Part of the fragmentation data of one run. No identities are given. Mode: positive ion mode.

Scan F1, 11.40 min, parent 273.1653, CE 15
m/z: 142.0627,148.0861,162.0871,171.0904,173.1075,175.1233,181.0663,198.1079,211.0709,225.9457,226.0314,240.1726,246.1703,258.1884,265.2298,273.1613,273.1689
abundance: 0.249,0.772,0.236,0.236,0.183,0.183,0.249,0.301,0.432,0.458,0.275,0.209,0.196,0.249,0.301,1.000,0.858

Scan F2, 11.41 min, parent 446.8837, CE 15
m/z: 106.9500,124.0994,149.0235,150.1585,158.9669,184.8852,228.1230,242.9223,253.2570,254.8580,261.8520,270.0026,272.8309,303.0622,325.7952,376.3224,381.0120,402.3809,404.1222,405.2019,421.3649,443.7857
abundance: 0.247,0.402,0.232,0.430,1.000,0.232,0.293,0.263,0.433,0.355,0.402,0.293,0.247,0.757,0.371,0.293,0.293,0.510,0.324,0.494,0.263,0.479

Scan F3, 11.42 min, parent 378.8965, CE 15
m/z: 173.0518,177.1131,181.0847,184.8868,210.9360,223.0952,254.1225,323.1379,324.9861,339.1583
abundance: 1.000,0.574,0.407,0.296,0.259,0.333,0.556,0.815,0.296,0.259

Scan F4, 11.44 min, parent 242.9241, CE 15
m/z: 101.9869,108.0832,114.9604,120.0589,121.8804,124.0864,135.0574,153.8879,160.0876,160.1537,170.0917,172.1123,180.0761,186.1056,191.0803,195.9948,198.0995,211.1822,211.9706,218.8087,228.0654,233.7377
abundance: 0.464,0.696,0.554,1.000,0.929,0.607,0.428,0.411,0.929,0.554,1.000,0.694,0.518,0.393,0.732,0.447,0.893,0.464,0.661,0.768,0.554,0.428

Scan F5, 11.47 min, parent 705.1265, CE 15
m/z: 192.9939,232.8908,232.8979,242.9221,276.1660,300.8840,316.0657,335.0206,363.9345,374.9577,427.2485,437.6973,453.0498,505.0326,511.6628,555.1248,575.4820,617.0177,648.2034,684.0076,689.4848,705.1219
abundance: 0.081,0.146,0.129,0.151,0.312,0.161,0.140,0.226,0.129,0.097,0.151,0.108,0.108,0.129,0.134,0.134,0.102,0.102,0.188,0.220,0.183,1.000

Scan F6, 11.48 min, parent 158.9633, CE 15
m/z: 122.0826,123.0791,126.0759,141.0715,145.0762
abundance: 0.625,0.708,1.000,0.665,0.750

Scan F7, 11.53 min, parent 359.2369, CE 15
m/z: 142.9485,162.0391,163.0869,190.1403,200.2091,224.0280,232.7806,240.2088,247.1071,259.9061,266.0987,278.2200,296.2146,305.2229,308.9101,313.1964,314.9543,318.3156,326.8014,328.1422,347.1599,359.2377
abundance: 0.046,0.046,0.046,0.063,0.056,0.041,0.044,0.049,0.041,0.049,0.044,0.117,0.056,0.054,0.054,0.041,0.063,0.081,0.059,0.039,0.063,1.000

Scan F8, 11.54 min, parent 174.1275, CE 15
m/z: 116.0505,117.0683,118.0390,118.0657,119.0669,120.0758,121.0724,130.0649,132.0704,132.0778,132.0897,133.0824,135.0880,136.0209,144.0774,148.0843,155.0607,158.0948,159.0624,160.0844,161.0935,162.0843
abundance: 0.335,0.305,0.366,0.975,0.325,0.630,0.305,0.794,0.305,1.000,0.427,0.447,0.386,0.305,0.996,0.467,0.894,0.731,0.305,0.366,0.305,0.344

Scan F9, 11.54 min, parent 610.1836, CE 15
m/z: 147.0640,148.0642,207.0325,221.0844,222.0821,239.0951,266.9965,267.9966,268.9932,281.0495,282.0504,287.0073,326.9596,355.0673,356.0623,356.0686,357.0642,400.9750,400.9879,401.9775,415.0280,504.0233
abundance: 0.272,0.069,0.058,0.388,0.118,0.078,0.617,0.073,0.076,0.459,0.076,0.068,0.059,1.000,0.121,0.257,0.162,0.127,0.170,0.069,0.123,0.054

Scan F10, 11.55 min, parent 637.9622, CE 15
m/z: 106.0750,144.9308,183.1876,206.0600,209.0366,224.0287,266.0480,283.2620,309.1016,312.2922,341.3350,397.2005,476.8273,503.0207,516.1926,517.8930,525.2849,586.6837,588.1134,601.8783,610.3442,612.8106
abundance: 0.620,0.440,0.580,0.820,1.000,0.760,0.440,0.420,0.480,0.620,0.360,0.380,0.380,0.420,0.460,0.400,0.440,0.860,0.440,0.380,0.720,0.380

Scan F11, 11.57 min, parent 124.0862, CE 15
m/z: 103.9858,108.0542,114.9578,121.1015,124.0832
abundance: 0.404,0.317,0.426,0.298,1.000

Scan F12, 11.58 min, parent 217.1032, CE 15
m/z: 113.9664,117.0556,136.0191,144.0828,147.1022,149.1038,149.1686,153.1797,158.0556,161.0814,161.0961,161.1092,178.0723,180.1722,207.8604,217.1050
abundance: 1.000,0.431,0.412,0.431,0.824,0.274,0.490,0.274,0.314,0.606,0.549,0.294,0.451,0.373,0.569,0.294

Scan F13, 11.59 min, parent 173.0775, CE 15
m/z: 102.0447,109.0742,117.0564,129.0677,133.0885,134.0688,158.0991,160.0844
abundance: 0.628,0.600,1.000,0.767,0.700,0.467,0.500,0.967

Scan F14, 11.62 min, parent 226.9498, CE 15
m/z: 109.0742,119.0866,131.1165,142.0387,146.1638,147.0765,148.0901,149.0828,158.0007,171.0897,173.0969,184.0718,185.0799,189.1110,197.0796,200.0948,212.1071,212.1264
abundance: 0.372,0.390,0.559,0.237,0.254,0.491,0.356,0.373,0.271,0.475,1.000,0.407,0.237,0.317,0.335,0.352,0.576,0.576

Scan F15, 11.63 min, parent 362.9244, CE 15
m/z: 146.0941,150.0942,226.0476,306.1969,320.2939
abundance: 0.756,0.995,1.000,0.577,0.692

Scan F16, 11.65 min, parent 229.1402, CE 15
m/z: 109.8663,112.8631,113.0375,121.0907,131.8864,132.9135,136.1823,141.9138,144.0672,161.0926,168.8798,170.1401,173.1094,174.0764,174.1014,185.0785,191.8194,194.0630,208.1152,210.1042,213.8942,229.1366
abundance: 0.482,0.294,0.553,0.565,0.306,0.341,0.282,0.600,0.329,0.329,0.294,0.282,0.318,0.376,0.412,0.541,0.318,0.482,0.318,0.412,0.341,1.000

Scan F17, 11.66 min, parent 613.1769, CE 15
m/z: 119.0482,147.0630,191.0092,221.0807,223.0815,266.9993,268.9955,281.0468,282.0516,283.0448,300.0620,329.9623,355.0678,357.0640,402.9876,406.1522,526.1868,563.5601,579.4698,598.3444,611.4087,613.1738
abundance: 0.154,0.170,0.150,0.171,0.139,0.268,0.600,0.194,0.235,0.227,0.231,0.205,0.367,1.000,0.143,0.161,0.271,0.154,0.209,0.139,0.165,0.319

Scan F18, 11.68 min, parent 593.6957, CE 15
m/z: 120.0011,145.8205,147.0774,184.8851,207.0320,247.2073,261.0777,281.0544,287.0007,297.3488,352.7284,353.6816,374.1591,402.9766,419.2866,495.2450,508.2487,547.8470,560.6311,566.6569
abundance: 0.317,0.250,0.317,0.331,0.250,0.233,0.317,0.250,0.400,0.267,0.300,0.567,0.250,0.233,0.267,0.500,0.317,0.583,1.000,0.500

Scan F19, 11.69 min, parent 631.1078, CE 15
m/z: 156.9447,207.0356,225.9672,226.9488,234.9026,235.0502,249.0476,259.9209,309.3741,309.6645,361.9993,388.3103,388.6897,407.1885,470.4030,545.7825,576.3227,600.6660,606.5667,606.6487,608.0007,631.1114
abundance: 0.174,0.149,0.149,0.711,0.231,0.157,0.165,0.182,0.165,0.157,0.207,0.322,0.157,0.207,0.256,0.190,0.372,0.824,0.157,0.322,0.686,1.000

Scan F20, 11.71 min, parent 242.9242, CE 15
m/z: 101.8988,104.0636,107.0591,109.0493,109.0788,116.1429,122.0571,124.0845,134.0821,142.8569,157.0024,166.0624,175.9958,184.1103,185.0723,186.1049,189.0928,198.8815,201.1084,208.1894,233.9458,237.1305
abundance: 0.529,0.627,0.549,0.412,0.901,0.784,0.529,0.686,1.000,0.412,0.451,0.490,0.529,0.647,0.412,0.392,0.569,0.412,0.706,0.412,0.569,0.784

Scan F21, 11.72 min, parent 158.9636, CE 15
m/z: 100.0741,102.8806,116.0502,117.0569,120.0804,142.0674,143.0719,146.0941,147.0798,154.8138
abundance: 0.500,0.179,0.179,0.170,0.196,0.177,1.000,0.443,0.170,0.188

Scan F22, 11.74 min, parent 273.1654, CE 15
m/z: 123.0516,135.0804,147.0984,149.1052,158.9747,168.0712,172.1101,181.0892,185.0962,203.1546,232.0710,240.2352,245.1674,261.1204,263.8293,273.1618
abundance: 0.440,0.387,0.237,0.350,0.677,0.322,0.322,0.440,0.254,0.508,0.288,0.305,0.440,0.305,0.355,1.000

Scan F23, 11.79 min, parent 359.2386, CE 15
m/z: 117.0699,133.8291,167.8627,170.8412,174.1913,197.1809,210.0718,212.8720,214.0298,215.1265,216.1753,218.2755,225.7553,227.1625,255.1120,274.1518,278.8743,292.1269,321.1057,325.2459,354.2277,359.2415
abundance: 0.102,0.170,0.082,0.091,0.148,0.091,0.088,0.130,0.179,0.096,0.156,0.082,0.108,0.102,0.102,0.082,0.102,0.108,0.099,0.082,0.102,1.000

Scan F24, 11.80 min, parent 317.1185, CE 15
m/z: 121.0883,137.0816,154.9688,155.0619,158.9724,179.9831,181.9106,186.8427,217.0582,218.1949,248.0619,252.8938,256.1558,259.7800,266.1148,270.1356,272.2408,302.2443,308.7296,309.1147,310.7528,317.1180
abundance: 0.195,0.283,0.239,0.217,0.326,0.250,0.424,0.326,0.196,0.228,0.183,0.239,0.174,0.228,0.228,0.826,0.207,0.283,0.304,0.337,0.511,1.000

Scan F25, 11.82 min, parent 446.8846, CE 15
m/z: 107.9658,128.9515,174.0119,184.8882,187.0310,240.0002,244.9805,313.3053,344.0923,355.4110,385.2473,402.9810
abundance: 0.458,1.000,0.610,0.254,0.424,0.559,0.507,0.271,0.322,0.288,0.576,0.237

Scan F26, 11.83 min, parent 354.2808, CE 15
m/z: 122.0896,134.1128,135.1139,147.0441,148.0820,165.0741,184.1103,197.1040,231.1196,231.1395,242.2202,265.2481,275.1296,340.2234,341.0453,347.9552
abundance: 0.400,0.486,0.714,0.400,1.000,0.943,0.714,0.570,0.943,0.914,0.743,0.857,0.600,0.628,0.543,0.600

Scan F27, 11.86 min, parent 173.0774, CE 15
m/z: 102.0314,108.0464,111.0415,118.0501,118.0649,132.0795,135.0905,136.0849,144.0802,149.9406,156.0644,157.0867,160.1038,169.1705,170.0113,173.0772
abundance: 0.706,1.000,0.743,0.656,0.594,0.594,0.526,0.500,0.688,0.469,0.844,0.781,0.469,1.000,0.719,0.906

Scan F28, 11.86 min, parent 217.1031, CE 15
m/z: 107.0571,107.0609,118.0521,132.0782,133.0711,135.0683,143.0721,157.0906,160.0761,161.1867,161.1973,162.0987,163.0338,164.1107,176.0923,176.1178,185.0858,186.1120,199.1005,217.0994
abundance: 0.195,0.980,0.632,0.605,0.763,0.500,0.996,1.000,0.895,0.632,0.684,0.500,0.500,0.553,0.842,0.500,0.421,0.500,0.520,0.873

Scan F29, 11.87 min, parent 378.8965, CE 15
m/z: 173.8254,177.0125,273.1575,278.2779,320.1837,325.1137,333.2017,349.1876,351.0992,368.1837
abundance: 0.700,0.633,0.467,0.600,0.500,1.000,0.933,0.900,0.733,0.533

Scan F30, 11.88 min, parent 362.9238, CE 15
m/z: 128.1272,158.9626,222.1596,227.0279,237.1088,283.1870,308.1235,323.3403,350.8997
abundance: 0.452,0.484,0.484,1.000,0.516,0.549,0.742,0.936,0.613

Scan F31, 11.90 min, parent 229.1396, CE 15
m/z: 110.1511,111.9784,112.0546,116.1362,130.0049,130.1553,144.1446,147.0888,162.0504,172.2135,176.9080,180.8156,184.0480,185.0788,188.1443,191.1276,191.1542,198.0584,211.0598,220.1944,226.0772,229.1378
abundance: 0.629,0.685,0.519,0.593,0.537,0.741,0.667,0.796,0.759,0.537,0.556,0.889,0.556,1.000,0.574,0.685,0.537,0.574,0.629,0.593,0.517,0.556

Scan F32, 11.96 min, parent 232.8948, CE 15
m/z: 106.0644,107.0681,108.0791,121.0870,130.0662,145.0848,146.0941,148.1100,149.1078,150.1024,155.0695,162.0894,162.1289,164.0800,164.1041,174.1241,175.1189,191.1301,193.0960,215.1034,216.1366,218.1549
abundance: 0.630,0.696,0.583,0.696,1.000,0.348,0.478,0.435,0.542,0.413,0.455,0.543,0.478,0.348,0.500,0.783,0.406,0.630,0.783,0.565,0.565,0.565

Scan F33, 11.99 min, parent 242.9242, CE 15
m/z: 107.9648,114.0904,115.0388,132.0796,133.1285,136.0733,136.0855,136.8592,147.0678,158.0850,158.0964,163.0690,163.0984,164.0910,166.0664,171.0704,173.1030,185.1537,199.0947,201.1081,214.1120,227.1201
abundance: 0.714,0.452,0.357,0.452,0.690,0.881,0.571,0.474,0.381,0.976,0.357,0.428,0.548,0.357,1.000,0.542,0.500,0.833,0.452,0.357,0.357,0.714

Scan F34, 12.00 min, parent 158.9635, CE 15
m/z: 103.0518,105.0697,121.0768,122.0811,132.0570,143.0734,157.0817
abundance: 0.259,0.278,0.370,0.370,0.685,1.000,0.519

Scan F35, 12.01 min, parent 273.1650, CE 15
m/z: 124.0868,129.0584,134.0947,139.0849,144.1020,146.0994,147.0822,148.0858,152.0605,177.1125,180.0807,180.8334,205.0811,205.1031,217.8721,218.0947,241.1230,258.1061,262.1206,273.1611,273.1679
abundance: 0.283,0.679,0.415,0.340,1.000,0.358,0.321,0.283,0.353,0.283,0.773,0.849,0.563,0.374,0.604,0.528,0.358,0.528,0.509,0.822,0.831

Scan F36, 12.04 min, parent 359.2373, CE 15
m/z: 125.8346,130.9618,142.1763,151.0900,151.9421,162.9926,164.8974,178.9714,196.9140,199.8874,217.1662,228.7471,229.0425,261.0269,268.0956,285.1166,297.3366,310.7833,322.8001,325.2666,334.1837,359.2389
abundance: 0.091,0.094,0.078,0.139,0.075,0.091,0.119,0.089,0.089,0.080,0.114,0.100,0.094,0.219,0.118,0.150,0.108,0.083,0.075,0.094,0.102,1.000

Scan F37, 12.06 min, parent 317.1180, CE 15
m/z: 106.0619,125.0963,150.0916,161.0731,179.0773,204.1715,210.0894,216.1374,249.0315,276.1459
abundance: 0.500,0.556,0.495,1.000,0.469,0.778,0.389,0.528,0.417,0.806

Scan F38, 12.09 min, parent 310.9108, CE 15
m/z: 184.8915,184.9456,188.0905,209.1292,217.1077,231.1262,243.0946,254.1277,255.1178
abundance: 0.543,0.486,0.543,0.600,0.428,0.714,0.628,1.000,0.400

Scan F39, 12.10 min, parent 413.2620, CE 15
m/z: 153.1214,171.0935,173.0322,218.1592,225.1225,238.1535,268.0954,297.2419,298.2794,306.2356,313.1991,348.9442,371.1574
abundance: 0.379,0.535,0.517,0.310,0.517,1.000,0.276,0.328,0.483,0.259,0.241,0.328,0.535

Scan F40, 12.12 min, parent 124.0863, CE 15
m/z: 106.0646,107.0575,108.9259,121.0979,121.8772,124.0848
abundance: 0.247,0.531,0.321,0.346,0.173,1.000

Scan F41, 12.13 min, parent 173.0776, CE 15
m/z: 103.9724,113.0518,117.0556,130.0645,133.0622,143.0302,144.0829,145.0740,158.0817,158.0941,159.0960,159.1023,160.0747
abundance: 0.717,0.316,0.302,1.000,0.302,0.547,0.736,0.283,0.415,0.566,0.668,0.294,0.264

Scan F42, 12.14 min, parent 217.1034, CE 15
m/z: 119.1461,123.0781,124.0863,128.0604,136.0685,136.0752,147.0466,147.0652,159.0932,161.1080,171.0903,175.1203,175.1322,176.1195,177.0471,177.1564,194.1135,217.1013
abundance: 0.550,0.547,0.387,0.451,0.256,1.000,0.568,0.294,0.707,0.648,0.373,0.275,0.530,0.550,0.373,0.471,0.294,0.864

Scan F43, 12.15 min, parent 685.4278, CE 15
m/z: 342.0156,342.8578,358.0635,367.3547,374.3569,402.9846,429.0871,485.2468,539.9340,545.1450,582.3522,583.5272,584.5010,584.7974,585.0143,636.3267,639.0724,639.3725,639.8679,655.0273,675.4390,685.4285
abundance: 0.027,0.027,0.024,0.027,0.027,0.032,0.037,0.024,0.035,0.024,0.038,0.024,0.028,0.024,0.042,0.024,0.037,0.087,0.034,0.030,0.029,1.000

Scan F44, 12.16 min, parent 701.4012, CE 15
m/z: 158.9618,174.9377,226.9507,239.0409,243.1552,252.9528,273.0639,284.9093,429.7003,452.7946,454.3579,501.0087,540.7646,552.0698,586.7726,604.5290,623.6688,658.9490,663.3262,668.3403,681.0729,701.4028
abundance: 0.082,0.045,0.046,0.037,0.040,0.032,0.048,0.057,0.066,0.034,0.049,0.071,0.119,0.045,0.037,0.040,0.034,0.056,0.057,0.106,0.035,1.000

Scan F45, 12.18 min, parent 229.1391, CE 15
m/z: 133.0831,133.1441,148.0891,149.0690,157.0878,158.0362,160.0885,166.8913,171.9289,172.0856,188.1325,188.8222,191.0319,193.1836,198.1241,204.1776,206.7714,208.8897,212.0627,212.9700,221.9849,229.1403
abundance: 0.648,0.703,0.622,0.541,0.541,0.595,0.648,0.676,0.811,0.541,0.892,0.811,0.567,1.000,0.648,0.622,0.703,0.648,0.892,0.648,0.729,0.946

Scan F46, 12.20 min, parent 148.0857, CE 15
m/z: 107.0726,108.0555,110.0722,122.0815,124.0867,132.0796,148.0829
abundance: 0.285,0.388,0.230,0.273,0.503,0.316,1.000

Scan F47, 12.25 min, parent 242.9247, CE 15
m/z: 104.9754,107.0615,121.0765,121.0993,124.0847,135.0532,152.1045,154.0813,164.1296,164.9490,175.0833,198.1255,198.1983,202.0983,208.1016,220.8941,224.8294,225.1418,226.0747,226.1630,228.7372,232.8076
abundance: 0.451,0.671,0.437,0.589,0.535,0.438,0.603,0.397,0.411,0.397,0.370,0.356,0.409,0.425,1.000,0.370,0.425,0.397,0.466,0.411,0.370,0.397

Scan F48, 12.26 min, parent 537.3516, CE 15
m/z: 112.8987,200.0525,200.1053,246.8830,282.0465,283.2698,291.1327,325.3143,328.9521,342.0123,353.3406,353.6897,360.6930,383.1105,411.3055,413.9055,447.4059,450.8449,494.0668,501.0870,534.6031,537.3503
abundance: 0.542,0.351,0.456,0.649,0.421,0.456,0.509,0.421,0.544,0.404,0.368,0.386,0.456,0.825,0.562,0.351,1.000,0.421,0.579,0.597,0.404,0.386

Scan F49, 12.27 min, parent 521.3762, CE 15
m/z: 116.0601,143.0368,184.8874,242.1428,290.7189,309.2227,319.9091,324.2312,327.2521,337.8919,349.2403,355.2828,373.7004,377.2683,400.3732,413.7731,423.2697,438.2365,447.4044,488.1989,504.8314,521.3705
abundance: 0.336,0.313,0.470,0.241,0.422,0.409,0.241,0.313,0.277,0.241,0.277,0.807,0.434,0.253,0.277,0.386,0.301,0.386,0.398,0.289,1.000,0.277

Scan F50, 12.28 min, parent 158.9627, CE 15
m/z: 105.8798,128.0607,129.0679,130.0655,133.0632,134.0948,135.0882,142.0662,145.0726,147.0871
abundance: 0.806,0.500,0.471,0.917,0.528,0.444,0.583,0.389,1.000,0.417

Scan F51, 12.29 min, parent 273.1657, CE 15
m/z: 115.0581,117.0582,130.8893,131.0519,138.0984,145.0870,149.0589,172.0897,174.1271,180.0822,183.0901,186.0962,186.1252,188.1073,198.1316,199.0269,216.1101,216.1529,227.0908,273.1629
abundance: 0.296,0.494,0.352,0.259,0.370,0.481,0.407,0.367,0.296,0.611,0.592,0.352,0.259,0.259,0.611,0.685,0.352,0.667,1.000,0.833

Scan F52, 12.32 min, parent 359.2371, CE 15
m/z: 119.0846,120.9875,174.1040,180.1338,206.2317,213.0478,213.1973,215.0941,221.1395,223.0962,247.0618,260.2896,278.1325,285.7661,303.2105,306.1480,314.9231,319.2194,347.1519,359.2387
abundance: 0.055,0.041,0.063,0.041,0.045,0.037,0.049,0.045,0.041,0.031,0.073,0.057,0.045,0.037,0.041,0.051,0.028,0.028,0.037,1.000

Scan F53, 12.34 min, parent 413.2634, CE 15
m/z: 135.0038,155.9252,158.0311,167.1496,189.0136,205.1764,234.9400,239.1122,283.2624,313.0623,316.1363,367.2162,371.1529,372.1702,374.8690,413.2575
abundance: 0.625,0.463,1.000,0.875,0.500,0.656,0.523,0.469,0.656,0.782,0.531,0.500,0.438,1.000,0.719,0.938

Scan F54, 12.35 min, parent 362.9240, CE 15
m/z: 100.0741,121.0755,131.0870,153.0681,196.1116,243.0932,249.0477,270.0652,277.0765,286.1924,305.1549,305.7454,306.1385,307.1586,322.1528,338.7396
abundance: 1.000,0.895,0.516,0.516,0.458,0.760,0.488,0.461,0.787,0.678,0.434,0.407,0.760,0.457,0.542,0.461

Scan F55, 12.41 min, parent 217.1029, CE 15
m/z: 109.0757,120.8744,134.0714,134.0952,144.0831,147.1024,149.0705,150.0982,159.0051,159.0934,160.0596,201.0917
abundance: 0.294,0.545,0.745,0.921,0.431,0.294,0.490,0.569,0.294,1.000,0.353,0.332

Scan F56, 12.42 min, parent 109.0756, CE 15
m/z: 108.0792
abundance: 1.000

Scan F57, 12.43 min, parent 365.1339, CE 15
m/z: 109.0764,139.0770,193.0810,199.1063,199.9682,238.1398,296.9238,322.3064,350.2987,365.1299
abundance: 0.889,0.426,0.278,0.352,0.426,0.556,0.278,1.000,0.278,0.574

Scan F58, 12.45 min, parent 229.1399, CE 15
m/z: 104.0356,127.8476,128.0815,131.9114,132.0771,136.9923,140.0676,142.0624,144.0803,146.0738,146.1342,161.0723,163.1824,174.1267,174.8473,175.9402,188.1201,189.1111,189.8061,196.1696,225.9914,229.1371
abundance: 1.000,0.600,0.728,0.733,1.000,0.755,0.911,0.578,0.933,0.622,0.689,0.711,0.755,0.978,0.778,0.600,0.723,0.867,0.800,0.665,0.600,0.898

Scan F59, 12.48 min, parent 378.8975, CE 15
m/z: 107.0500,130.0454,133.0993,145.0737,250.0604,280.1589,339.1563
abundance: 0.514,0.703,0.514,0.622,0.514,0.703,1.000

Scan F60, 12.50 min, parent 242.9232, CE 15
m/z: 107.0621,111.9494,113.8845,117.0566,121.0753,131.0871,133.0737,146.8137,152.0431,163.0910,168.0794,170.0930,189.0991,189.1202,197.1207,199.1216,200.1169,201.0580,211.0618,216.9989,233.8708,237.2098
abundance: 0.921,1.000,0.460,0.395,0.500,0.631,0.485,0.671,0.395,0.408,0.408,0.500,0.592,0.368,0.645,0.421,0.776,0.540,0.382,0.408,0.500,0.421

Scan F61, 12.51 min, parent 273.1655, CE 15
m/z: 120.0799,120.1260,132.0671,134.0740,138.0918,145.0719,163.1235,170.0687,175.0965,176.0819,178.1486,179.1169,195.1302,214.0855,231.1253,250.1697,257.0856,265.7140,265.7817,269.2672,273.1622,273.1692
abundance: 0.393,0.159,0.158,0.172,0.241,0.324,0.131,0.193,0.193,0.297,0.123,0.262,0.207,0.282,0.159,0.172,0.138,0.235,0.166,0.241,0.669,1.000

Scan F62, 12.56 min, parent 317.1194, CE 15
m/z: 108.0757,118.9979,161.0941,178.9991,184.9797,195.0233,208.0842,248.9525,261.1248,317.1212
abundance: 0.226,0.305,0.613,0.355,0.371,0.386,0.320,0.419,0.323,1.000

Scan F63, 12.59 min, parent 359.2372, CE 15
m/z: 114.8735,122.9232,153.0594,158.0942,165.9735,181.8061,183.1715,198.2412,218.1799,238.9761,240.9358,249.1325,251.0428,260.7225,268.3000,293.1536,303.2295,306.8298,307.8096,330.2751,346.1745,359.2378
abundance: 0.234,0.069,0.058,0.069,0.075,0.058,0.072,0.095,0.061,0.058,0.078,0.058,0.081,0.090,0.101,0.104,0.072,0.130,0.069,0.069,0.093,1.000

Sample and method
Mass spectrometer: Waters SYNAPT G2-S
